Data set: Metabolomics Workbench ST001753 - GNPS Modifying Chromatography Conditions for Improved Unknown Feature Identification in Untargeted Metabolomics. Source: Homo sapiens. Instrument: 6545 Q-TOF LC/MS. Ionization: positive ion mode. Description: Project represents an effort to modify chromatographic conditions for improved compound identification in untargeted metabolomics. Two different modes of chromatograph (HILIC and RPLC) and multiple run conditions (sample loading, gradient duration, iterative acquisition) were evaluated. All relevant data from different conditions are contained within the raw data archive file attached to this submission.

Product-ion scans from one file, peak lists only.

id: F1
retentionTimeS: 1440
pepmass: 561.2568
peakList:
  547.258: 14
  546.744: 49
  546.249: 79
  545.747: 100
  537.740: 12
  537.219: 19
  536.732: 13
  531.698: 17
  531.282: 16
  528.228: 16
  527.303: 22
  516.749: 13
  516.233: 14
  515.732: 35
  508.719: 18
  504.718: 22
  490.267: 12
  467.699: 12
  437.686: 15
  434.192: 24
  385.153: 27
  373.212: 12
  331.032: 13
  287.152: 20
  276.140: 13
  182.023: 11
  164.054: 12
  112.083: 14

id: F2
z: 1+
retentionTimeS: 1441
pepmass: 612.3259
peakList:
  612.320: 100
  602.805: 20
  581.213: 28
  580.722: 20
  579.713: 22
  567.232: 27
  558.274: 22
  555.300: 29
  552.300: 27
  551.796: 20
  544.892: 20
  534.823: 19
  530.779: 19
  525.281: 21
  524.747: 19
  503.866: 35
  496.080: 20
  491.819: 36
  490.179: 24
  425.232: 61
  397.193: 36
  357.067: 24
  352.120: 22
  349.207: 40
  256.125: 23
  140.066: 19
  74.061: 25
  70.063: 48

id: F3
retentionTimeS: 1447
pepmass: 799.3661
peakList:
  799.362: 100
  789.818: 6
  742.843: 6
  742.332: 25
  742.267: 8
  741.828: 36
  733.826: 11
  733.332: 16
  724.331: 8
  698.830: 11
  698.328: 14
  693.307: 6
  692.802: 11
  689.821: 9
  689.306: 11
  654.663: 8
  646.287: 5
  625.276: 9
  615.774: 5
  578.256: 5
  574.254: 6
  560.683: 5
  554.236: 5
  509.216: 6
  287.137: 8
  159.088: 5
  133.062: 7
  70.064: 5

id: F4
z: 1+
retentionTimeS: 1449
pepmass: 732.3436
peakList:
  732.338: 100
  702.319: 14
  684.203: 5
  665.010: 12
  664.439: 7
  646.261: 9
  603.706: 7
  587.738: 5
  579.755: 5
  577.237: 5
  574.477: 5
  571.792: 9
  561.762: 5
  561.362: 5
  560.784: 21
  551.290: 12
  550.285: 21
  549.791: 20
  542.282: 6
  531.288: 23
  530.783: 26
  375.160: 8
  367.097: 14
  366.089: 7
  363.209: 5
  324.148: 5
  323.996: 11
  223.100: 9

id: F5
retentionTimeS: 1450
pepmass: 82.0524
peakList:
  82.051: 20
  80.058: 9
  67.041: 23
  55.056: 8
  55.041: 11
  54.035: 100

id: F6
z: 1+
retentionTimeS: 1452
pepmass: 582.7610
peakList:
  582.761: 100
  573.759: 66
  572.758: 56
  568.753: 16
  568.603: 13
  568.254: 55
  567.756: 67
  565.751: 11
  563.757: 15
  558.741: 12
  557.752: 12
  556.233: 9
  553.250: 16
  552.751: 35
  548.780: 11
  544.240: 15
  542.743: 26
  538.736: 9
  534.789: 17
  532.242: 12
  527.738: 17
  522.731: 17
  519.732: 10
  475.203: 11
  447.168: 8
  346.121: 16
  316.126: 8
  143.079: 9

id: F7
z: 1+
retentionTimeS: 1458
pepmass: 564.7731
peakList:
  564.780: 31
  555.774: 25
  554.775: 24
  550.290: 23
  547.283: 31
  546.767: 28
  535.254: 25
  526.753: 20
  498.771: 18
  485.170: 23
  483.086: 22
  480.744: 45
  472.241: 31
  470.303: 20
  406.857: 41
  383.905: 39
  378.139: 25
  360.199: 25
  350.072: 35
  338.152: 28
  322.125: 17
  253.213: 28
  253.167: 23
  185.099: 17
  176.118: 30
  110.071: 100
  70.064: 19
  45.035: 41

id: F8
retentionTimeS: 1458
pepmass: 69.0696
peakList:
  42.047: 56
  42.035: 100

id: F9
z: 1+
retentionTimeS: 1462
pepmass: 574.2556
peakList:
  574.249: 100
  564.755: 18
  564.705: 17
  559.362: 16
  552.743: 38
  543.267: 25
  541.151: 16
  526.245: 19
  517.162: 38
  510.003: 18
  503.117: 32
  500.282: 94
  486.199: 19
  485.202: 29
  474.106: 30
  473.187: 15
  403.123: 47
  385.039: 14
  369.092: 15
  288.201: 71
  288.130: 21
  238.076: 21
  228.165: 14
  227.110: 31
  165.076: 38
  157.132: 19
  133.095: 17
  70.066: 21

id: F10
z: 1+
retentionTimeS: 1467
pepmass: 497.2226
peakList:
  464.223: 38
  460.981: 32
  460.535: 32
  431.228: 53
  427.871: 29
  416.925: 39
  412.038: 48
  407.082: 27
  399.115: 31
  382.411: 55
  370.703: 62
  351.176: 45
  342.145: 48
  341.181: 33
  340.162: 95
  339.205: 43
  338.983: 27
  324.133: 34
  323.206: 37
  321.060: 67
  247.032: 32
  186.124: 93
  181.055: 38
  166.081: 100
  120.076: 45
  116.065: 32
  84.043: 64
  71.069: 56

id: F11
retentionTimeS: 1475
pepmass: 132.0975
peakList:
  115.053: 3
  105.070: 2
  99.925: 3
  95.942: 1
  90.977: 14
  90.904: 12
  88.015: 3
  86.095: 2
  78.044: 1
  77.038: 2
  72.937: 1
  68.935: 2
  67.935: 100
  67.041: 2
  62.982: 13
  62.935: 2
  61.928: 2
  60.987: 6
  56.942: 4
  56.049: 2
  51.939: 2
  46.988: 10
  44.050: 5
  42.034: 6

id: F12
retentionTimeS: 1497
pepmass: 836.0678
peakList:
  836.067: 100
  831.060: 3
  830.726: 10
  830.402: 7
  830.048: 4
  824.724: 2
  815.394: 4
  800.268: 4
  800.217: 4
  796.304: 3
  795.931: 3
  752.582: 3
  744.677: 6
  727.594: 2
  705.598: 4
  692.346: 6
  633.761: 5
  588.277: 4
  552.272: 4
  536.200: 2
  519.180: 3
  466.231: 3
  376.167: 2
  274.089: 2
  262.111: 6
  186.081: 4
  184.071: 7
  167.054: 5

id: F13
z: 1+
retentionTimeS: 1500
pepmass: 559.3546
peakList:
  559.352: 100
  554.315: 6
  544.939: 8
  542.268: 5
  532.239: 5
  526.733: 4
  513.004: 8
  509.911: 8
  504.240: 6
  500.997: 6
  496.282: 5
  484.728: 5
  480.735: 11
  473.792: 4
  453.235: 6
  384.238: 4
  380.227: 9
  349.090: 7
  335.160: 5
  243.094: 5
  216.136: 4
  214.127: 5
  213.088: 7
  199.176: 6
  112.087: 7
  87.055: 8
  70.064: 5
  44.049: 6

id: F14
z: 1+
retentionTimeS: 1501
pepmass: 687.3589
peakList:
  687.356: 100
  685.846: 5
  682.020: 6
  681.680: 7
  677.344: 15
  676.651: 6
  674.364: 12
  674.261: 5
  673.692: 5
  673.346: 4
  673.009: 17
  672.683: 24
  672.355: 10
  671.354: 10
  671.025: 5
  667.006: 4
  666.684: 7
  662.681: 6
  662.351: 9
  642.330: 4
  640.664: 6
  601.833: 6
  580.305: 4
  577.316: 4
  572.477: 8
  516.818: 4
  87.099: 8
  86.097: 5

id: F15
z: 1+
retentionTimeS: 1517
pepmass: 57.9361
peakList:
  57.935: 100
  43.043: 29
  42.035: 18
  41.039: 3

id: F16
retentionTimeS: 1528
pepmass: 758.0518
peakList:
  758.048: 100
  753.043: 2
  752.374: 1
  745.635: 1
  743.045: 2
  742.711: 3
  741.369: 1
  723.349: 1
  719.282: 1
  713.710: 2
  711.762: 1
  687.338: 1
  656.619: 1
  641.345: 1
  631.932: 2
  582.741: 1
  582.178: 1
  546.413: 2
  415.222: 1
  389.196: 1
  352.160: 1
  334.135: 1
  311.179: 1
  281.040: 1
  197.105: 1
  175.117: 1
  157.111: 1
  149.056: 2

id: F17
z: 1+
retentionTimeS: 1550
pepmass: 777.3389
peakList:
  777.334: 100
  775.739: 1
  771.371: 4
  767.843: 2
  750.962: 2
  741.963: 1
  736.036: 1
  727.626: 3
  694.685: 2
  677.907: 1
  674.698: 6
  665.872: 2
  662.301: 6
  644.811: 1
  581.714: 4
  571.077: 2
  553.054: 9
  539.048: 1
  531.755: 10
  523.293: 4
  522.145: 1
  461.099: 4
  450.010: 3
  405.105: 3
  399.131: 1
  279.086: 3
  229.093: 3
  158.092: 6

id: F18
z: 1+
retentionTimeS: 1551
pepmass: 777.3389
peakList:
  777.338: 100
  768.798: 4
  759.236: 2
  750.056: 3
  739.174: 7
  731.171: 6
  714.468: 2
  714.060: 2
  692.687: 4
  692.345: 4
  674.707: 12
  662.337: 8
  662.301: 19
  649.198: 2
  648.642: 14
  640.334: 17
  626.121: 2
  569.026: 3
  553.914: 2
  531.268: 8
  531.093: 4
  529.091: 4
  505.069: 3
  488.010: 3
  324.108: 5
  301.059: 4
  175.115: 4
  153.091: 6

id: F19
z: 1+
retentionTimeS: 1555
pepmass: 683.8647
peakList:
  683.864: 100
  677.366: 7
  675.378: 5
  674.501: 5
  674.373: 17
  650.326: 5
  627.819: 7
  618.808: 5
  618.295: 5
  609.796: 5
  578.325: 5
  498.078: 5
  483.222: 10
  465.200: 5
  418.118: 6
  386.187: 5
  369.166: 5
  345.072: 8
  341.173: 6
  314.184: 7
  291.130: 7
  281.123: 4
  231.091: 5
  215.137: 11
  196.022: 5
  133.104: 6
  129.100: 16
  121.027: 7

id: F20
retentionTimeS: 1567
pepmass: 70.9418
peakList:
  70.942: 82
  68.073: 1
  68.048: 40
  53.940: 100
  41.040: 58

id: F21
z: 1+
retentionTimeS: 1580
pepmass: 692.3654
peakList:
  692.358: 100
  684.367: 16
  683.337: 28
  683.311: 27
  674.834: 19
  674.340: 24
  674.311: 12
  668.327: 24
  655.317: 12
  654.828: 26
  649.244: 15
  647.303: 14
  647.013: 12
  627.337: 15
  626.834: 10
  621.928: 14
  617.320: 10
  608.798: 17
  579.258: 13
  578.274: 21
  569.307: 22
  505.739: 14
  470.232: 11
  342.169: 17
  248.105: 11
  228.134: 10
  115.085: 26
  84.081: 16

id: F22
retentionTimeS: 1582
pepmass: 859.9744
peakList:
  859.977: 100
  842.940: 2
  821.143: 3
  797.471: 2
  796.043: 1
  782.647: 1
  782.523: 26
  756.590: 11
  709.220: 4
  707.810: 1
  705.681: 5
  698.680: 2
  694.861: 13
  680.281: 1
  669.968: 13
  622.740: 4
  566.285: 1
  466.286: 5
  455.272: 19
  336.047: 2
  293.154: 2
  132.982: 4

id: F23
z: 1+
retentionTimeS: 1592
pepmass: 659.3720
peakList:
  659.366: 94
  650.828: 32
  650.258: 24
  644.767: 35
  642.249: 24
  632.746: 25
  628.245: 34
  621.372: 29
  594.323: 47
  566.224: 47
  552.759: 40
  510.271: 42
  471.251: 100
  445.243: 27
  407.164: 26
  368.192: 34
  358.175: 88
  342.219: 23
  340.161: 42
  287.133: 39
  270.102: 37
  216.096: 29
  167.029: 35
  158.090: 38
  118.074: 28
  113.070: 36
  105.067: 30
  60.043: 35

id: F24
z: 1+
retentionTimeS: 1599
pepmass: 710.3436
peakList:
  710.338: 51
  704.301: 17
  695.979: 34
  695.632: 4
  685.963: 20
  646.686: 16
  644.704: 5
  631.783: 11
  587.883: 8
  534.034: 14
  518.280: 6
  517.284: 100
  473.250: 11
  459.284: 7
  415.260: 9
  395.222: 4
  385.198: 12
  376.188: 7
  371.194: 14
  341.176: 12
  332.139: 16
  309.182: 4
  298.133: 7
  235.110: 16
  221.132: 7
  177.108: 30
  133.082: 13
  87.045: 6

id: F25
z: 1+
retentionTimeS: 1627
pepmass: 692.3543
peakList:
  692.353: 100
  683.833: 58
  683.338: 19
  683.006: 13
  678.666: 14
  676.555: 19
  674.839: 11
  664.343: 12
  657.342: 12
  655.318: 12
  628.795: 12
  626.823: 14
  626.327: 27
  618.308: 13
  615.321: 21
  614.820: 15
  603.803: 16
  601.333: 14
  569.308: 11
  512.761: 30
  504.758: 15
  453.212: 12
  406.212: 15
  378.185: 15
  360.187: 22
  229.117: 12
  185.093: 14
  124.048: 20

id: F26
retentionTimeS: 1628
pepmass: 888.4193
peakList:
  888.417: 100
  880.910: 2
  879.896: 1
  879.213: 1
  870.217: 1
  867.433: 1
  854.247: 1
  852.741: 1
  850.246: 1
  849.236: 2
  839.250: 1
  835.225: 1
  831.415: 1
  800.401: 1
  780.854: 1
  780.346: 2
  738.385: 1
  608.324: 1
  581.297: 2
  525.146: 1
  460.162: 2
  433.210: 2
  419.232: 2
  323.058: 1
  245.082: 1
  244.093: 2
  181.034: 3
  171.073: 2

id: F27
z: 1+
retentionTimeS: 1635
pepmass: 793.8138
peakList:
  793.810: 100
  789.773: 32
  784.804: 23
  784.339: 47
  779.843: 17
  776.807: 21
  775.305: 26
  719.508: 27
  701.790: 25
  700.790: 10
  700.340: 17
  700.273: 14
  697.703: 46
  693.952: 17
  690.925: 16
  629.741: 12
  619.232: 13
  617.026: 12
  588.793: 24
  575.278: 21
  574.281: 10
  538.224: 32
  445.247: 14
  377.112: 22
  258.111: 21
  257.159: 15
  255.069: 13
  120.081: 28

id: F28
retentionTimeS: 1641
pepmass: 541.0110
peakList:
  537.519: 6
  537.275: 6
  537.009: 5
  534.251: 5
  534.017: 7
  533.762: 15
  533.508: 19
  533.269: 5
  531.236: 6
  526.010: 6
  524.511: 6
  511.168: 5
  509.246: 8
  470.249: 6
  452.545: 9
  452.220: 9
  420.189: 33
  419.858: 6
  388.178: 12
  387.838: 6
  387.125: 5
  331.806: 5
  282.081: 6
  175.118: 6
  136.075: 11
  112.089: 7
  71.069: 15
  70.065: 100

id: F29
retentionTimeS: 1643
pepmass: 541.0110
peakList:
  537.007: 10
  536.763: 5
  536.497: 5
  536.247: 5
  534.004: 6
  533.754: 12
  533.507: 10
  533.257: 7
  532.256: 4
  529.745: 5
  529.252: 4
  513.256: 4
  509.248: 4
  497.212: 4
  452.538: 5
  452.221: 4
  420.860: 10
  420.192: 30
  419.862: 4
  415.189: 4
  410.185: 4
  387.181: 6
  362.120: 4
  281.085: 4
  254.074: 4
  183.146: 5
  86.096: 5
  70.065: 100

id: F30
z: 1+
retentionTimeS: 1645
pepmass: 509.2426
peakList:
  509.246: 100
  502.566: 17
  500.245: 15
  485.217: 13
  484.709: 13
  469.202: 16
  433.141: 14
  428.673: 24
  428.216: 12
  395.139: 17
  368.126: 14
  341.148: 13
  336.154: 24
  336.043: 13
  333.238: 12
  317.040: 12
  308.169: 13
  303.165: 13
  302.125: 15
  295.124: 12
  253.124: 14
  215.114: 12
  185.998: 13
  182.043: 12
  177.126: 16
  98.022: 17
  60.056: 12
  56.049: 12

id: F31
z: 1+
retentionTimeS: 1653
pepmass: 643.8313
peakList:
  643.831: 22
  628.806: 8
  614.826: 10
  514.295: 24
  513.790: 68
  513.292: 100
  513.120: 8
  500.770: 8
  495.280: 16
  463.742: 8
  456.105: 10
  449.238: 9
  446.756: 14
  428.243: 10
  390.166: 8
  293.095: 14
  262.095: 8
  261.088: 40
  260.122: 10
  255.141: 8
  233.095: 52
  211.075: 13
  204.085: 16
  188.071: 12
  173.090: 35
  116.070: 33
  104.053: 24
  70.066: 12

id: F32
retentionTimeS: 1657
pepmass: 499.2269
peakList:
  496.210: 3
  478.200: 3
  452.182: 3
  440.195: 3
  439.192: 2
  392.159: 2
  374.422: 2
  352.157: 10
  351.137: 2
  341.152: 2
  334.146: 5
  314.156: 2
  314.115: 2
  313.151: 3
  311.134: 4
  228.060: 2
  221.125: 2
  194.096: 5
  167.085: 4
  166.086: 45
  129.104: 3
  121.084: 16
  120.080: 100
  112.086: 2
  110.071: 8
  86.095: 2
  74.061: 2
  70.066: 4

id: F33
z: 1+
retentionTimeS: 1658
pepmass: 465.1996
peakList:
  430.147: 2
  405.197: 2
  400.695: 8
  384.201: 2
  384.046: 5
  351.992: 3
  349.029: 4
  298.141: 5
  295.185: 4
  278.092: 3
  277.720: 3
  277.093: 100
  249.143: 3
  249.022: 5
  241.077: 3
  237.053: 2
  234.156: 4
  233.044: 7
  205.116: 5
  175.119: 6
  162.054: 6
  155.090: 3
  139.076: 4
  126.055: 5
  120.080: 8
  106.985: 4
  86.095: 6
  72.081: 11

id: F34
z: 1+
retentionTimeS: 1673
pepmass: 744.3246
peakList:
  744.321: 100
  736.318: 1
  735.323: 1
  731.987: 1
  725.982: 1
  687.795: 1
  687.308: 3
  686.808: 3
  685.427: 1
  667.337: 1
  638.311: 1
  625.662: 1
  620.283: 1
  605.808: 1
  583.156: 1
  574.290: 1
  550.270: 1
  457.259: 2
  428.254: 1
  344.165: 1
  288.115: 1
  187.143: 1
  175.116: 3
  158.089: 2
  145.059: 1
  125.074: 2
  102.057: 1
  60.055: 1

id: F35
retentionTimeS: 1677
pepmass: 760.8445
peakList:
  760.851: 100
  752.290: 16
  751.789: 27
  751.282: 24
  743.290: 4
  742.785: 6
  742.273: 4
  733.275: 3
  683.311: 5
  659.756: 3
  659.256: 5
  630.281: 3
  629.291: 6
  574.293: 5
  467.231: 6
  466.228: 5
  440.241: 3
  438.240: 3
  367.157: 7
  264.136: 4
  263.138: 21
  235.119: 5
  176.113: 3
  175.118: 9
  159.097: 3
  155.082: 6
  127.085: 7
  70.065: 7

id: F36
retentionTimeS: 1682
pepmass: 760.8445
peakList:
  760.848: 100
  752.774: 10
  752.266: 8
  751.797: 7
  743.741: 6
  742.745: 7
  716.888: 5
  712.789: 5
  706.297: 7
  702.787: 5
  656.274: 5
  633.225: 8
  630.289: 7
  629.295: 6
  607.221: 10
  553.262: 5
  466.229: 6
  445.242: 5
  401.196: 8
  389.235: 5
  367.150: 8
  264.139: 7
  263.138: 20
  248.008: 4
  187.070: 4
  175.117: 6
  155.077: 5
  70.067: 20

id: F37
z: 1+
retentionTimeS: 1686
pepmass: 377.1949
peakList:
  377.195: 53
  359.107: 55
  331.086: 43
  313.139: 49
  282.156: 37
  280.094: 46
  265.117: 51
  257.084: 77
  255.130: 37
  252.142: 62
  241.124: 37
  235.115: 56
  227.144: 45
  225.121: 40
  209.127: 46
  195.100: 50
  187.112: 44
  183.112: 44
  175.115: 67
  161.093: 41
  159.082: 42
  129.103: 69
  110.070: 77
  101.025: 56
  86.096: 76
  72.081: 69
  70.065: 100
  69.069: 40

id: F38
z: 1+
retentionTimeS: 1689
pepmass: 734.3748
peakList:
  734.385: 100
  731.369: 2
  725.868: 4
  725.373: 5
  724.370: 2
  714.008: 3
  709.258: 2
  708.248: 2
  651.242: 2
  649.237: 2
  646.335: 5
  645.333: 3
  634.339: 2
  633.303: 2
  632.292: 2
  628.692: 2
  620.292: 2
  591.289: 2
  575.298: 2
  563.659: 3
  543.160: 4
  446.255: 4
  445.250: 3
  367.203: 2
  325.112: 2
  243.078: 2
  223.106: 2
  126.053: 2

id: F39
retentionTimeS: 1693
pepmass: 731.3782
peakList:
  731.378: 100
  722.874: 4
  722.359: 6
  721.822: 4
  713.754: 3
  701.847: 2
  701.363: 2
  692.358: 4
  688.704: 7
  644.696: 2
  642.756: 2
  634.347: 3
  622.061: 3
  616.303: 4
  538.304: 2
  508.283: 3
  485.259: 2
  452.762: 3
  443.235: 3
  426.200: 3
  385.219: 4
  358.157: 3
  335.016: 3
  307.125: 2
  247.130: 4
  211.141: 3
  129.102: 4
  84.078: 3

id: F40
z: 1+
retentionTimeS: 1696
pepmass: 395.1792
peakList:
  351.152: 34
  317.122: 60
  313.142: 40
  304.136: 37
  291.081: 34
  290.091: 57
  289.106: 69
  283.084: 35
  271.098: 45
  264.107: 57
  263.151: 41
  248.151: 43
  246.024: 45
  201.122: 84
  145.101: 56
  137.095: 84
  123.080: 39
  123.042: 48
  111.075: 50
  101.068: 45
  99.985: 34
  97.061: 38
  87.100: 67
  87.043: 77
  86.097: 100
  80.057: 41
  70.071: 64
  67.055: 52

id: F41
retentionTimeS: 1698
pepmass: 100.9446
peakList:
  72.937: 100
  70.036: 1
  68.943: 3
  56.942: 3
  56.058: 2
  55.934: 27
  55.054: 11
  44.050: 3
  43.018: 3
  41.040: 1

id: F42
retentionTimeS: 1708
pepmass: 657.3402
peakList:
  651.992: 34
  651.656: 29
  651.314: 51
  650.987: 63
  650.666: 39
  646.652: 35
  645.325: 39
  641.302: 40
  636.268: 29
  592.738: 24
  582.256: 24
  580.580: 26
  577.640: 30
  563.298: 63
  562.796: 49
  545.241: 43
  510.605: 44
  473.254: 42
  440.231: 63
  319.680: 32
  311.127: 26
  296.124: 25
  283.138: 27
  239.101: 52
  146.062: 35
  136.074: 48
  104.105: 42
  70.065: 100

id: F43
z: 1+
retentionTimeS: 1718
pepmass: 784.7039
peakList:
  784.710: 100
  776.858: 34
  761.067: 51
  748.306: 25
  741.558: 65
  729.193: 6
  728.836: 15
  711.918: 47
  691.376: 12
  680.177: 4
  664.468: 28
  643.985: 49
  620.938: 29
  539.023: 2
  529.092: 6
  517.380: 9
  427.155: 17
  385.173: 35
  364.144: 10
  188.153: 5
  122.092: 19

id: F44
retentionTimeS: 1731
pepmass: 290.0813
peakList:
  273.175: 4
  262.834: 41
  259.106: 72
  246.974: 57
  245.046: 84
  245.023: 41
  244.788: 11
  242.046: 100
  234.072: 16
  230.087: 40
  221.123: 32
  218.936: 13
  217.835: 38
  214.987: 13
  204.985: 25
  204.075: 39
  199.088: 12
  198.055: 68
  188.105: 15
  188.066: 39
  172.861: 76
  159.038: 47
  158.861: 27
  151.073: 38
  150.090: 21
  125.087: 97
  119.057: 79
  71.030: 19

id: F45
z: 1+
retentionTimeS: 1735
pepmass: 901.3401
peakList:
  901.336: 100
  893.313: 2
  892.809: 4
  892.336: 7
  891.834: 8
  884.323: 6
  883.829: 4
  883.336: 6
  882.822: 3
  879.844: 3
  878.322: 4
  874.326: 4
  870.795: 3
  869.818: 3
  865.845: 5
  865.817: 5
  832.304: 3
  823.785: 3
  737.955: 3
  724.237: 2
  702.679: 3
  665.153: 2
  653.753: 4
  577.212: 2
  518.681: 4
  510.051: 3
  453.667: 3
  112.088: 3

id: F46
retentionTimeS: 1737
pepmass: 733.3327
peakList:
  733.336: 100
  727.036: 23
  725.325: 13
  693.528: 15
  690.246: 11
  672.272: 11
  657.235: 9
  645.318: 21
  632.305: 23
  608.194: 17
  603.293: 14
  595.571: 12
  574.287: 23
  562.177: 17
  556.176: 13
  506.224: 13
  488.167: 15
  445.252: 11
  389.119: 22
  371.120: 25
  353.099: 10
  342.112: 14
  245.076: 11
  242.074: 24
  229.152: 10
  204.081: 13
  203.061: 12
  72.081: 27

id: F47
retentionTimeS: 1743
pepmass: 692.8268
peakList:
  692.821: 100
  681.707: 12
  677.672: 8
  677.333: 7
  632.289: 9
  627.797: 8
  601.175: 15
  578.254: 9
  564.233: 7
  547.292: 8
  508.249: 7
  447.226: 11
  431.193: 10
  413.161: 8
  407.208: 9
  396.141: 8
  379.191: 9
  300.153: 7
  262.150: 9
  257.090: 7
  245.128: 62
  217.136: 82
  195.086: 7
  173.115: 7
  172.114: 18
  120.077: 9
  104.053: 9
  86.096: 24

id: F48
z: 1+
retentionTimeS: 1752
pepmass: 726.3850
peakList:
  726.382: 100
  717.367: 8
  713.537: 12
  709.339: 6
  708.384: 4
  696.379: 3
  695.367: 3
  666.689: 5
  651.327: 6
  632.316: 7
  621.726: 4
  612.238: 9
  602.927: 5
  601.726: 6
  598.824: 3
  597.808: 5
  584.663: 3
  545.953: 4
  519.723: 8
  430.195: 6
  382.245: 4
  376.224: 6
  248.158: 3
  185.104: 4
  137.057: 3
  87.099: 11
  86.098: 3
  70.063: 9

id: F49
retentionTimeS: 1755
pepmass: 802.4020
peakList:
  802.400: 100
  797.337: 5
  797.009: 12
  791.694: 5
  791.042: 9
  790.055: 7
  790.017: 5
  785.180: 4
  784.030: 12
  782.020: 6
  781.329: 11
  780.248: 11
  775.265: 5
  774.414: 14
  772.676: 7
  767.311: 7
  762.652: 4
  760.400: 5
  748.151: 9
  716.530: 9
  638.804: 6
  556.228: 9
  501.310: 4
  469.184: 5
  435.117: 6
  287.130: 6
  239.110: 6
  185.079: 6

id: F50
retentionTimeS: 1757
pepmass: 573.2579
peakList:
  573.250: 100
  565.245: 13
  564.742: 23
  564.253: 27
  558.749: 17
  558.247: 17
  552.247: 17
  550.242: 15
  549.259: 12
  546.239: 26
  543.746: 11
  543.238: 23
  536.280: 27
  535.945: 16
  521.226: 16
  500.683: 23
  481.250: 22
  463.214: 28
  422.228: 12
  397.123: 18
  351.085: 12
  323.686: 19
  251.148: 18
  193.085: 11
  159.075: 14
  138.063: 11
  121.043: 14
  110.071: 25

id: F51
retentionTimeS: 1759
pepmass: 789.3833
peakList:
  789.382: 100
  786.187: 23
  783.670: 16
  783.368: 24
  783.023: 100
  777.020: 19
  776.027: 28
  774.351: 19
  772.016: 23
  768.696: 27
  744.018: 17
  740.000: 17
  736.345: 27
  731.856: 23
  731.354: 43
  694.977: 32
  678.265: 16
  675.032: 20
  662.349: 23
  629.822: 26
  624.795: 17
  494.291: 17
  479.273: 17
  478.264: 40
  204.064: 17
  185.090: 19
  130.051: 17
  116.069: 24
